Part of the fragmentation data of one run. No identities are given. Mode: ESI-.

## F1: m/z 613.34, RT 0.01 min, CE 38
567.24 100

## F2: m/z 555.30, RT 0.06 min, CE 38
509.22 100

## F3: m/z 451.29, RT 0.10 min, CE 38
405.26 100

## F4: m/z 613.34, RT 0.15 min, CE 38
567.26 100

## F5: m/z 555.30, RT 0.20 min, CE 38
509.22 100

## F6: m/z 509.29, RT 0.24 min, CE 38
161.01 11
179.08 16
347.16 100

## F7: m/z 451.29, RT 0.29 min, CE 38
405.25 100

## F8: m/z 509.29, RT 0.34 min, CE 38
161.02 12
179.04 18
347.18 100

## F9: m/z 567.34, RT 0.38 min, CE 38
243.21 4
405.18 100

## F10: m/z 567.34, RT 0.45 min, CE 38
405.20 100

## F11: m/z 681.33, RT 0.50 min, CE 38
612.92 5
635.00 100

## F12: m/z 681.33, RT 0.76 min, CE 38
612.83 8
634.05 5
635.19 100
671.49 5

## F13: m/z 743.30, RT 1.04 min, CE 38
599.26 39
674.92 18
678.39 8
680.49 7
696.15 26
696.92 100
698.17 11
699.34 11
700.30 7
708.38 8
711.74 12
714.38 14
720.49 13
721.49 9
724.16 18
725.24 13
726.25 12
733.78 9

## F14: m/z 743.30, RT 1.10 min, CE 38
509.28 6
599.32 28
607.28 10
629.23 5
651.09 7
677.35 6
678.28 8
682.13 9
696.84 100
698.31 16
699.18 7
713.24 6
714.44 10
720.58 10
724.31 11
725.16 5
726.26 13
733.77 10

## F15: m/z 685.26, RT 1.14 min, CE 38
567.21 44
568.31 19
569.59 9
595.35 7
621.02 6
624.68 9
639.06 41
640.40 16
641.44 27
647.62 10
655.21 16
662.62 100
663.33 32
665.02 11
666.45 17
667.38 17
670.67 25
675.99 42

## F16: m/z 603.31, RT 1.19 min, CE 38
567.33 100

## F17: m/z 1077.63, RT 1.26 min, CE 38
509.17 24
567.33 100
1059.41 5

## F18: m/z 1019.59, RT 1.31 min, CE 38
509.26 100
873.82 9
982.97 5
988.65 13
989.43 4
997.12 9
999.07 8
1001.71 20
1002.62 6

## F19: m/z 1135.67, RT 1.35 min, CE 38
405.33 6
567.24 100

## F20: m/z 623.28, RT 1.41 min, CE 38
499.16 5
551.24 16
560.94 5
563.07 5
577.01 100
579.17 7
605.09 18
606.04 5
608.05 11
613.81 5

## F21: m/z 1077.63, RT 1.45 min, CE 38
509.24 31
567.35 100

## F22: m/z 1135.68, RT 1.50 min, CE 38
567.21 100

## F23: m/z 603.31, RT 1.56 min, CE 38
567.32 100

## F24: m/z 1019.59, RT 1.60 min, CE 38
509.28 100
971.85 7
978.59 4
980.61 8
988.90 19
998.20 12
1001.19 14
1002.32 22
1008.10 7

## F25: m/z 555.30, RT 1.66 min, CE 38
509.24 100

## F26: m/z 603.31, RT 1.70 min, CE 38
567.28 100

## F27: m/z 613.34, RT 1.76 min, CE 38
567.25 100

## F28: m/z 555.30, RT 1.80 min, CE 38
509.21 100

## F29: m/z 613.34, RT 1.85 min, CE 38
567.25 100

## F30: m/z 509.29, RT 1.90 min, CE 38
160.92 11
178.98 20
347.20 100

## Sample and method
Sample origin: Homo sapiens
Mass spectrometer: Thermo LTQ XL
Study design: Lipidomics of phospholipids co-purified with the human LAT1-4F2hc amino acid transporter complex expressed in HEK cells. Untreated complex is compared with a progressively delipidated complex to tell which lipids bind most tightly.
Run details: method: reversed phase C18, LC-MS/MS, Thermo LTQ XL; genotype: wild type; material: LAT1-4F2hc complex purified from HEK cells; treatment: delipidation; chromatography: Reversed phase; Thermo Acclaim PepMap 100 C18 (150 x 0.007 mm, 3um, 100A)
Project: LAT1-4F2hc Lipidomics
